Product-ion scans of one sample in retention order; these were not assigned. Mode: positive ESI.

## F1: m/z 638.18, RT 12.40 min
'91.0575': 44
'93.0367': 12
'149.0452': 18
'163.0606': 44
'167.0558': 37
'181.0713': 100
'223.0640': 16
'237.0796': 86
'239.0953': 26
'268.9792': 14
'285.0098': 36
'299.0616': 30
'344.9772': 12
'355.0711': 14
'367.0705': 62
'371.0659': 31
'418.9958': 49
'593.1216': 11

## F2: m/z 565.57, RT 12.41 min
'281.2952': 37
'282.2792': 100
'299.3056': 26
'309.3265': 33
'310.3104': 100
'327.3373': 23
'565.5633': 16

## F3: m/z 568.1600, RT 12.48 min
'90.9766': 9
'91.0577': 36
'107.0521': 9
'149.0452': 19
'163.0603': 29
'167.0557': 45
'181.0717': 71
'226.9520': 17
'237.0788': 10
'283.0307': 8
'297.0458': 40
'299.0611': 40
'344.9775': 82
'359.0267': 8
'411.8318': 5
'415.0372': 63
'431.0314': 8
'519.1030': 100

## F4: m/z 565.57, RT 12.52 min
'281.2953': 29
'282.2793': 100
'299.3055': 21
'309.3263': 27
'310.3105': 99
'327.3374': 18
'565.5635': 18

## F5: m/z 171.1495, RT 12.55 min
'83.0858': 11
'89.0711': 70
'171.1494': 100

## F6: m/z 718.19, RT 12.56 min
'91.0575': 24
'107.0525': 12
'142.1592': 13
'154.1225': 28
'167.0558': 11
'171.1492': 15
'172.1350': 9
'172.1692': 6
'181.0716': 22
'237.0797': 100
'238.0803': 25
'239.0768': 35
'359.0309': 28
'360.0299': 16
'361.0276': 34
'445.0845': 44
'446.0858': 32
'447.0831': 76

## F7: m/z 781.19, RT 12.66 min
'91.0576': 15
'167.0561': 3
'286.0098': 3
'287.0085': 3
'299.0599': 4
'301.0598': 5
'302.0606': 3
'356.0741': 3
'357.0686': 11
'358.0716': 5
'359.0700': 4
'360.0277': 3
'361.0291': 9
'362.0295': 3
'437.0967': 3
'448.0809': 3
'520.1542': 3
'781.1888': 100

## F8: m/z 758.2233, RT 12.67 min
'91.0575': 33
'149.0451': 15
'167.0557': 36
'221.0848': 7
'225.0434': 19
'227.0224': 3
'239.0953': 24
'281.0508': 10
'283.0305': 6
'285.0097': 11
'299.0617': 100
'342.9975': 4
'344.9771': 16
'355.0704': 12
'359.0291': 38
'415.0372': 13
'429.0893': 12
'503.1080': 6

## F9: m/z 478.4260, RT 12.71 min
'109.1013': 10
'119.0858': 3
'137.0962': 4
'154.1229': 59
'186.1492': 100
'446.3995': 4

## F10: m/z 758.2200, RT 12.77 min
'91.0575': 36
'149.0451': 16
'167.0557': 37
'221.0847': 8
'225.0433': 20
'239.0953': 25
'281.0509': 10
'283.0305': 6
'285.0098': 11
'299.0617': 100
'341.0182': 3
'342.9980': 4
'344.9771': 15
'355.0705': 13
'359.0291': 39
'415.0373': 13
'429.0893': 11
'503.1083': 6

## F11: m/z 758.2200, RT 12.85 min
'91.0575': 33
'149.0451': 16
'167.0556': 37
'221.0847': 7
'225.0433': 20
'227.0224': 3
'239.0952': 25
'281.0508': 10
'283.0303': 6
'285.0098': 10
'299.0616': 100
'342.9977': 4
'344.9769': 16
'355.0704': 13
'359.0291': 37
'415.0370': 14
'429.0892': 11
'503.1082': 6

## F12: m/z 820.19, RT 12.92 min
'91.0575': 100
'149.0450': 22
'167.0560': 59
'225.0427': 18
'239.0952': 30
'285.0103': 25
'299.0618': 37
'344.9753': 22
'355.0702': 39
'356.0710': 12
'357.0677': 15
'359.0286': 18
'415.0377': 14
'418.9957': 52
'420.9940': 17
'475.0021': 12
'477.0032': 16
'489.0565': 21

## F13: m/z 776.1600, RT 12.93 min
'91.0575': 58
'149.0452': 15
'163.0611': 19
'167.0558': 40
'181.0708': 28
'225.0438': 14
'237.0796': 100
'238.0801': 21
'239.0744': 20
'285.0096': 19
'299.0619': 40
'355.0701': 23
'357.0136': 19
'359.0284': 79
'371.0643': 21
'418.9962': 14
'445.0847': 94
'727.1051': 13

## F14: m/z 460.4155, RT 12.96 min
'81.0701': 6
'91.0544': 23
'93.0701': 42
'95.0857': 6
'109.0650': 3
'109.1015': 3
'119.0858': 79
'121.1014': 3
'125.0963': 4
'136.1124': 100
'138.1283': 5
'151.1121': 40
'168.1387': 43
'428.3893': 8

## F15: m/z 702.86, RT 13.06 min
'90.9767': 35
'158.9643': 43
'226.9517': 100
'227.2017': 8
'294.9390': 6
'362.9263': 22
'430.9137': 5

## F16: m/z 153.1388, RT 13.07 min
'79.9968': 1
'88.0044': 1
'89.0021': 18
'98.0074': 5
'100.0143': 1
'101.0113': 3
'112.0180': 5
'117.9596': 4
'118.9675': 1
'135.9702': 2
'140.9757': 2
'153.1388': 100

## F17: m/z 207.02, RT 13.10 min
'115.9642': 100
'116.9721': 6
'133.9748': 28
'156.9909': 7
'165.9912': 8
'184.0018': 13

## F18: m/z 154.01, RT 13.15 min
'84.9599': 100
'89.0021': 28
'89.9508': 9
'90.0008': 67
'90.9478': 12
'98.0074': 14
'99.0061': 30
'101.0113': 50
'102.9705': 24
'112.9667': 77
'112.9783': 13
'113.0169': 19
'113.9637': 28
'119.9573': 11
'130.9775': 21
'130.9891': 12
'141.9591': 14
'148.9773': 13

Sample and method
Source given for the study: environmental samples
Instrument: Q Exactive
Sample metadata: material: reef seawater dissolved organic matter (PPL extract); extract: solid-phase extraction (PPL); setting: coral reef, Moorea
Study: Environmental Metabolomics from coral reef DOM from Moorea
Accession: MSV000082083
